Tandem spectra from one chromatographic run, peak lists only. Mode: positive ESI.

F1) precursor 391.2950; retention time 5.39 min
MZ  RA
93.076  0.16
105.074  0.19
107.090  0.24
109.106  0.23
119.090  0.17
121.105  0.26
131.090  0.24
133.105  0.49
135.120  0.37
143.090  0.21
145.105  0.38
147.121  0.45
149.137  0.16
157.105  0.37
159.121  0.99
161.138  0.27
171.120  0.17
173.137  0.25
175.116  0.15
175.153  0.19
181.128  0.14
185.136  0.22
187.152  0.16
197.136  0.51
199.151  0.29
201.168  0.15
207.141  0.16
211.151  0.31
213.168  0.24
335.240  0.18
337.254  0.31
353.249  0.75
354.255  0.15
355.265  1.00
356.269  0.24
371.260  0.29

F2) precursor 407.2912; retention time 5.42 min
MZ  RA
95.090  0.22
105.076  0.20
107.092  0.28
109.106  0.13
121.106  0.22
131.090  0.15
133.105  0.30
135.121  0.29
145.107  0.21
147.121  0.33
149.136  0.23
157.105  0.31
159.120  0.41
161.137  0.28
163.117  0.14
173.135  0.17
175.114  0.16
177.132  0.18
185.136  0.23
195.141  0.17
197.135  0.21
199.151  0.23
207.141  0.15
211.151  0.19
213.167  0.19
252.188  0.15
263.081  0.16
335.238  0.30
337.251  0.13
343.266  0.17
353.250  1.00
354.254  0.30
355.266  0.80
371.261  0.50
372.262  0.15
373.272  0.15

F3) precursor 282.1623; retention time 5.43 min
MZ  RA
81.075  0.08
93.076  0.23
95.092  0.17
107.090  0.13
119.090  0.09
121.105  0.14
131.090  0.11
133.105  0.18
135.122  0.11
145.105  0.08
147.121  0.13
149.100  0.56
150.105  0.16
159.121  0.08
163.081  0.07
169.068  0.08
180.105  0.07
185.090  0.09
185.134  0.11
186.084  0.10
193.104  0.07
195.088  0.14
195.108  0.19
199.105  0.11
201.041  0.07
203.061  0.07
204.111  0.19
205.111  0.41
206.118  0.09
210.112  0.08
214.117  0.61
215.099  0.08
223.121  1.00
224.129  0.14
232.127  0.50
241.130  0.12

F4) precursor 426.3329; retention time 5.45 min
MZ  RA
119.090  0.03
133.106  0.04
145.105  0.05
147.121  0.06
159.121  0.06
161.136  0.05
199.151  0.05
213.167  0.09
227.182  0.04
245.157  0.06
247.172  0.07
259.173  0.03
261.189  0.05
273.188  0.03
337.256  0.04
355.266  1.00
356.269  0.27
373.276  0.15
374.280  0.04
411.223  0.10

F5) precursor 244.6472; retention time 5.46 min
MZ  RA
81.076  0.17
91.059  0.17
93.075  0.17
95.090  0.16
97.972  0.25
105.074  0.35
107.091  0.28
115.983  0.16
119.090  0.16
129.073  0.14
131.091  0.15
133.106  0.18
133.993  0.13
143.089  0.11
144.097  0.13
145.104  0.27
146.112  0.15
147.120  0.17
157.105  0.14
159.121  0.20
169.075  0.18
170.082  0.41
176.082  0.16
177.090  0.22
183.090  0.19
185.051  0.15
193.042  0.15
196.097  0.22
197.107  0.19
203.063  0.22
203.106  0.18
206.118  0.38
215.123  0.29
224.128  1.00
233.135  0.20
239.183  0.11

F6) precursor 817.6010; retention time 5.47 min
MZ  RA
337.255  0.04
355.266  1.00
356.269  0.28
357.272  0.03
373.276  0.64
374.280  0.19

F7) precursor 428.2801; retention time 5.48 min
MZ  RA
145.105  0.05
147.121  0.05
159.121  0.05
161.137  0.03
199.152  0.04
213.167  0.06
227.183  0.03
245.156  0.07
247.172  0.04
254.206  0.03
261.188  0.03
337.255  0.04
355.266  1.00
356.269  0.24
357.273  0.03
373.276  0.08
411.222  0.09

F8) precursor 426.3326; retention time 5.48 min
MZ  RA
145.105  0.04
147.121  0.05
159.121  0.05
161.136  0.03
199.152  0.05
213.167  0.07
227.182  0.04
245.156  0.06
247.173  0.04
261.188  0.03
337.255  0.04
355.266  1.00
356.269  0.26
357.272  0.03
373.276  0.10
411.223  0.09

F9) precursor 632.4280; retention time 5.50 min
MZ  RA
245.157  0.04
337.256  0.03
355.265  1.00
356.269  0.27
357.273  0.04
373.276  0.19
374.280  0.05
429.232  0.03
447.243  0.17
448.246  0.05
465.253  0.49
466.257  0.13
483.265  0.09
484.268  0.03

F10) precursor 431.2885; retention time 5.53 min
MZ  RA
105.075  0.05
107.090  0.05
119.089  0.06
133.105  0.06
135.121  0.04
145.106  0.08
147.121  0.10
159.121  0.10
161.136  0.05
173.136  0.04
185.137  0.04
199.153  0.08
213.168  0.08
214.170  0.03
227.146  0.03
227.182  0.04
245.159  0.07
247.172  0.06
254.205  0.06
255.213  0.04
259.172  0.04
261.189  0.03
273.187  0.03
337.254  0.04
355.266  1.00
356.269  0.39
357.274  0.12
373.277  0.06
374.278  0.03
393.212  0.09
411.223  0.32
412.227  0.11
429.233  0.43

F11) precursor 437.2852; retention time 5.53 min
MZ  RA
95.090  0.08
105.074  0.09
107.090  0.09
119.090  0.10
121.105  0.10
131.091  0.07
145.106  0.13
147.120  0.21
149.100  0.22
157.105  0.12
161.139  0.07
163.154  0.07
173.136  0.09
199.153  0.16
201.168  0.07
204.182  0.10
213.168  0.13
247.167  0.07
254.206  0.08
255.214  0.08
267.208  0.11
276.198  0.10
301.159  0.21
335.185  0.07
353.200  0.07
355.265  1.00
356.271  0.27
373.277  0.09
385.282  0.08
407.172  0.12
409.185  0.30
410.195  0.08
427.191  0.25
429.201  0.08
429.236  0.09
434.287  0.07

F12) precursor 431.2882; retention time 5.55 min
MZ  RA
95.091  0.04
105.076  0.03
107.090  0.04
119.090  0.07
121.105  0.04
133.105  0.07
135.120  0.03
145.105  0.08
147.121  0.09
157.107  0.03
159.121  0.12
161.136  0.06
173.137  0.04
185.137  0.04
187.152  0.04
199.152  0.07
211.152  0.04
213.167  0.10
214.170  0.04
227.181  0.08
245.156  0.07
246.160  0.03
247.172  0.06
254.206  0.04
255.212  0.04
273.188  0.04
316.160  0.04
337.255  0.04
355.266  1.00
356.269  0.37
357.273  0.12
373.275  0.05
393.213  0.10
411.223  0.38
412.226  0.13
429.233  0.48

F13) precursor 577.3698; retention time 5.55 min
MZ  RA
505.337  1.00
506.340  0.27
507.345  0.04

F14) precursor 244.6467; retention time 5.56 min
MZ  RA
79.060  0.15
81.075  0.23
91.059  0.16
93.076  0.16
95.091  0.17
97.973  0.21
105.074  0.27
107.090  0.34
115.983  0.18
119.091  0.21
129.073  0.16
131.090  0.29
133.106  0.13
143.089  0.13
144.098  0.14
145.104  0.20
146.113  0.15
157.106  0.18
159.121  0.19
169.074  0.21
170.082  0.43
176.082  0.19
177.091  0.18
183.091  0.18
190.098  0.22
193.043  0.16
195.058  0.18
196.097  0.19
197.109  0.20
203.064  0.23
203.104  0.14
206.118  0.31
215.122  0.25
217.080  0.14
224.128  1.00
233.134  0.27

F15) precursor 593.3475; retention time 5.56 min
MZ  RA
124.080  0.05
180.106  1.00
181.109  0.10
303.174  0.55
304.177  0.11
343.169  0.10
344.174  0.08
468.251  0.08

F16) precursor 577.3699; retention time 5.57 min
MZ  RA
505.337  1.00
506.340  0.26
507.343  0.04

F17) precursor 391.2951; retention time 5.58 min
MZ  RA
95.090  0.06
105.074  0.11
107.090  0.11
109.106  0.05
119.091  0.11
121.106  0.08
131.089  0.07
133.106  0.14
135.122  0.06
145.106  0.18
147.122  0.21
157.106  0.09
159.121  0.20
161.137  0.20
171.123  0.09
173.136  0.06
175.152  0.05
185.136  0.10
193.127  0.06
199.152  0.13
201.167  0.07
207.142  0.11
213.167  0.31
214.172  0.07
215.183  0.06
227.147  0.05
227.184  0.09
241.199  0.08
245.158  0.07
247.172  0.10
259.173  0.08
261.188  0.08
337.257  0.09
355.266  1.00
356.270  0.20
373.278  0.06

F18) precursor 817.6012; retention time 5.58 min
MZ  RA
337.255  0.04
355.266  1.00
356.269  0.27
357.273  0.03
373.276  0.65
374.280  0.19

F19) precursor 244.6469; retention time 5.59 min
MZ  RA
81.075  0.25
91.059  0.13
95.090  0.16
97.972  0.27
105.074  0.54
107.090  0.35
119.090  0.28
131.090  0.23
133.993  0.13
143.060  0.14
143.089  0.14
145.105  0.14
146.111  0.12
157.105  0.13
159.121  0.21
161.078  0.13
169.073  0.24
170.080  0.46
171.122  0.13
175.031  0.15
177.048  0.14
177.089  0.12
183.091  0.17
185.053  0.13
190.098  0.13
193.042  0.20
196.099  0.22
197.109  0.25
203.063  0.26
203.107  0.16
206.117  0.34
215.124  0.29
221.079  0.13
224.129  1.00
233.133  0.22
239.183  0.19

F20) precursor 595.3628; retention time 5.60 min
MZ  RA
124.080  0.05
180.106  1.00
181.109  0.12
303.173  0.45
304.177  0.08
343.168  0.07
344.174  0.04
468.252  0.05
470.266  0.04

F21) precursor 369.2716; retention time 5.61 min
MZ  RA
95.091  0.06
105.075  0.08
107.091  0.07
119.090  0.16
131.089  0.08
133.106  0.16
143.091  0.07
145.106  0.16
147.120  0.10
157.106  0.09
159.120  0.20
161.136  0.07
171.122  0.10
173.135  0.12
185.138  0.13
187.151  0.08
197.136  0.05
199.152  0.20
209.138  0.07
211.153  0.07
213.167  0.21
215.182  0.07
227.148  0.07
227.182  0.15
239.182  0.17
241.196  0.08
245.156  0.13
247.174  0.09
254.205  0.18
261.190  0.05
273.188  0.16
287.205  0.05
319.242  0.05
337.255  0.08
355.265  1.00
367.246  0.11

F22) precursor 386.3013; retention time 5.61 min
MZ  RA
81.075  0.21
83.091  0.15
85.033  0.10
95.091  0.65
97.107  0.16
107.090  0.12
109.106  1.00
110.110  0.08
123.121  0.20
131.090  0.18
135.121  0.09
144.106  0.21
145.104  0.11
147.121  0.11
155.089  0.19
159.119  0.10
165.169  0.43
169.105  0.11
171.120  0.10
173.100  0.14
173.137  0.08
175.117  0.08
183.120  0.19
183.178  0.39
185.134  0.09
197.138  0.12
201.169  0.08
210.143  0.17
213.166  0.08
229.111  0.13
231.126  0.13
268.185  0.08
311.201  0.27
351.237  0.08
369.245  0.30
370.248  0.11

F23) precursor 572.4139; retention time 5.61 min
MZ  RA
103.079  0.14
117.095  0.07
131.075  1.00
132.080  0.08
175.138  0.05
180.102  0.04
189.116  0.10
247.160  0.04
355.265  0.04
411.201  0.03
429.207  0.04
465.253  0.03
505.337  0.86

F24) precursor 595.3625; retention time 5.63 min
MZ  RA
124.080  0.05
180.106  1.00
181.109  0.11
303.173  0.39
304.176  0.07
343.168  0.05
344.174  0.03
468.251  0.03
470.267  0.04

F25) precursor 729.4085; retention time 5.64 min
MZ  RA
84.086  0.06
100.117  0.80
101.119  0.07
131.075  0.05
164.150  0.06
180.106  0.09
187.112  0.11
199.147  0.52
200.150  0.09
227.142  1.00
228.145  0.10
326.211  0.35
327.213  0.08
355.265  0.06
357.281  0.09
409.244  0.08
536.236  0.07
554.247  0.09
565.805  0.17
566.302  0.17
566.798  0.12
567.290  0.08
616.329  0.08
616.822  0.06
622.346  0.12
622.845  0.12
623.349  0.06
647.866  0.12
648.372  0.10
648.867  0.07
691.883  0.06
700.884  0.06
720.396  0.07
720.894  0.06
726.409  0.05
727.297  0.06

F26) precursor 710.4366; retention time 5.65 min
MZ  RA
84.086  0.20
100.117  0.43
118.073  0.20
169.102  0.12
180.105  0.10
187.111  0.42
199.149  0.48
200.151  0.07
227.142  1.00
228.146  0.14
263.241  0.06
282.184  0.10
303.175  0.08
311.215  0.06
326.210  0.57
327.217  0.09
337.190  0.20
357.284  0.10
360.198  0.14
367.247  0.23
369.265  0.08
409.246  0.20
410.248  0.07
427.257  0.19
450.270  0.14
459.266  0.08
468.283  0.33
469.288  0.12
522.331  0.29
523.335  0.09
525.304  0.10
540.341  0.11
636.374  0.12
637.414  0.13
685.394  0.14
710.440  0.46

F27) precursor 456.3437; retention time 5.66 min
MZ  RA
81.076  0.11
85.034  1.00
93.075  0.09
95.091  0.11
107.090  0.10
109.106  0.09
119.090  0.07
121.105  0.35
125.101  0.06
131.090  0.06
133.106  0.14
135.121  0.37
137.101  0.08
144.106  0.33
145.106  0.10
147.121  0.18
149.100  0.45
149.136  0.15
151.117  0.08
159.121  0.11
161.137  0.16
163.152  0.07
165.131  0.09
173.138  0.07
175.152  0.08
189.131  0.15
195.142  0.06
203.146  0.07
231.216  0.06
241.197  0.11
259.207  0.14
277.219  0.72
278.223  0.16
351.256  0.08
361.243  0.13
379.251  0.25

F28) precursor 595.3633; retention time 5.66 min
MZ  RA
180.106  1.00
181.109  0.12
303.173  0.29
304.177  0.05
305.187  0.03
457.258  0.05
470.266  0.04

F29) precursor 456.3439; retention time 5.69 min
MZ  RA
81.075  0.10
85.033  1.00
93.076  0.14
95.090  0.17
107.090  0.20
109.106  0.11
119.091  0.13
121.106  0.45
123.121  0.14
125.100  0.10
133.104  0.28
135.122  0.35
137.101  0.10
144.106  0.51
145.106  0.10
147.120  0.31
149.100  0.56
149.137  0.16
151.115  0.08
159.122  0.16
161.137  0.23
163.116  0.10
163.153  0.11
165.130  0.09
175.153  0.10
177.133  0.11
189.132  0.19
195.141  0.10
241.198  0.09
249.225  0.14
259.207  0.28
277.220  0.81
278.225  0.16
351.257  0.10
361.241  0.24
379.252  0.21

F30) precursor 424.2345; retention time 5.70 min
MZ  RA
84.086  0.11
86.100  0.04
91.060  0.04
103.059  0.11
105.074  0.10
106.069  0.05
120.085  0.96
121.089  0.12
130.069  0.17
131.055  0.04
148.080  0.51
149.083  0.06
149.097  0.05
159.121  0.03
166.091  0.10
186.132  0.63
187.134  0.09
188.147  0.08
203.157  0.05
214.126  0.10
222.131  0.20
223.136  0.04
231.152  1.00
232.156  0.16
260.132  0.04
263.085  0.05
268.137  0.11
277.158  0.55
278.162  0.12
333.198  0.36
334.202  0.08
355.266  0.11
379.203  0.25
380.207  0.06

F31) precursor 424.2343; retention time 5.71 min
MZ  RA
84.086  0.17
86.102  0.03
91.059  0.06
103.059  0.10
105.074  0.11
120.085  0.89
121.088  0.08
130.070  0.16
131.054  0.05
131.075  0.03
148.080  0.42
149.084  0.04
166.090  0.06
186.131  0.49
187.134  0.08
188.147  0.05
189.132  0.04
214.126  0.08
222.131  0.15
223.135  0.04
229.135  0.03
231.153  1.00
232.156  0.18
263.083  0.03
268.137  0.09
277.157  0.39
278.162  0.08
333.198  0.25
334.205  0.07
355.266  0.07
379.203  0.19
380.210  0.06

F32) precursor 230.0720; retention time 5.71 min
MZ  RA
115.060  0.04
120.086  0.03
129.070  0.03
130.032  0.20
143.053  0.04
147.031  0.08
154.070  0.05
156.085  0.10
158.064  0.38
159.067  0.03
169.056  0.43
170.062  0.07
174.041  0.22
175.046  0.04
182.062  0.04
184.027  0.03
184.081  0.07
186.041  0.06
196.079  0.06
197.085  0.08
202.036  1.00
202.071  0.09
203.039  0.09
204.032  0.05
215.042  0.11

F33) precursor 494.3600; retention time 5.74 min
MZ  RA
85.034  0.49
95.090  0.03
123.049  0.92
124.052  0.10
137.063  0.05
144.106  0.18
145.108  0.03
149.066  0.05
149.100  0.11
163.078  0.06
305.250  0.19
306.253  0.05
333.245  1.00
334.248  0.31
351.261  0.04
435.275  0.24
436.282  0.09

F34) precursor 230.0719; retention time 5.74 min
MZ  RA
115.059  0.06
120.087  0.04
128.067  0.04
129.072  0.06
130.033  0.21
130.070  0.04
131.089  0.04
140.057  0.08
143.052  0.03
147.028  0.03
154.068  0.04
156.084  0.12
157.088  0.03
158.065  0.26
159.031  0.06
159.070  0.04
169.055  0.37
170.064  0.06
174.041  0.20
175.031  0.04
182.065  0.04
184.084  0.05
187.027  0.04
197.089  0.08
202.036  1.00
202.070  0.09
203.038  0.12
215.042  0.14
228.054  0.05

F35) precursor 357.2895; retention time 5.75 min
MZ  RA
85.034  1.00
86.038  0.08
91.059  0.06
95.090  0.15
105.073  0.11
107.091  0.15
119.091  0.18
121.104  0.14
123.120  0.05
131.090  0.06
133.105  0.11
135.124  0.14
144.106  0.13
145.106  0.18
147.120  0.32
149.101  0.11
149.136  0.13
159.121  0.21
161.136  0.27
162.143  0.07
171.125  0.07
173.138  0.08
187.150  0.07
189.165  0.06
199.153  0.11
200.158  0.05
201.167  0.07
211.153  0.08
213.167  0.08
215.184  0.10
221.155  0.07
227.185  0.06
247.176  0.09
337.211  0.19
355.220  0.13
355.264  0.29

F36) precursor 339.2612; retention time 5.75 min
MZ  RA
107.091  0.04
124.083  0.05
133.106  0.05
147.120  0.05
159.122  0.04
165.022  1.00
166.025  0.06
180.105  0.28
181.108  0.04
183.031  0.13
206.057  0.06
222.052  0.04
224.064  0.05
228.054  0.20
238.040  0.04
240.053  0.07
242.076  0.12
243.075  0.04
282.035  0.07
285.076  0.12
319.249  0.04
339.256  0.10

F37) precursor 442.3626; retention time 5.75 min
MZ  RA
81.076  0.04
83.092  0.06
85.034  1.00
86.037  0.07
95.090  0.06
97.107  0.06
105.074  0.05
107.091  0.04
109.106  0.08
111.123  0.04
121.106  0.08
133.105  0.05
135.122  0.06
137.100  0.04
144.107  0.30
145.109  0.04
147.121  0.07
149.100  0.10
149.136  0.05
151.116  0.03
161.136  0.05
163.153  0.03
175.151  0.03
189.130  0.04
245.229  0.06
249.190  0.03
263.241  0.08
365.271  0.04
369.282  0.14
370.284  0.03
387.291  0.03

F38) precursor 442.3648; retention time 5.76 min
MZ  RA
81.075  0.04
83.091  0.05
85.034  1.00
86.037  0.06
95.090  0.07
97.106  0.05
107.091  0.03
109.106  0.06
121.106  0.06
123.121  0.04
133.105  0.04
135.121  0.04
144.106  0.24
145.108  0.03
147.121  0.05
149.100  0.07
149.137  0.04
161.137  0.04
245.230  0.04
263.240  0.06
365.274  0.04
369.282  0.09

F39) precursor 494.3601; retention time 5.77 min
MZ  RA
85.034  0.46
111.049  0.04
123.048  0.82
124.052  0.07
137.064  0.04
144.106  0.13
149.064  0.04
149.101  0.04
163.079  0.05
165.095  0.04
305.250  0.24
306.255  0.07
333.245  1.00
334.248  0.27
351.258  0.04
435.277  0.21
436.278  0.07

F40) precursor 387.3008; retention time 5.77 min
MZ  RA
95.091  0.12
105.074  0.12
107.090  0.12
109.106  0.08
119.089  0.15
121.106  0.07
131.090  0.12
133.105  0.22
135.121  0.16
143.090  0.08
145.105  0.23
147.121  0.23
149.138  0.10
157.104  0.08
159.121  0.37
161.137  0.20
171.119  0.08
173.136  0.16
175.153  0.08
177.132  0.07
187.151  0.09
199.152  0.18
213.168  0.20
215.182  0.07
227.183  0.14
239.184  0.12
254.204  0.18
255.214  0.09
259.172  0.10
261.188  0.07
287.203  0.11
352.324  0.12
353.250  0.09
355.265  0.08
369.281  1.00
370.285  0.24

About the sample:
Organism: Mus musculus
Mass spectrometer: impact
Treatment: Trypanosoma cruzi infection (CL+Luc)
Material: feces
Extract: 50% methanol
Infection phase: post
Time: day 35 post-infection
Health: Chagas disease (infected)
Latitude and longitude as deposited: 32.84 N, 117.26 W
Method: LC-MS C18 positive ESI, maXis Impact
Repository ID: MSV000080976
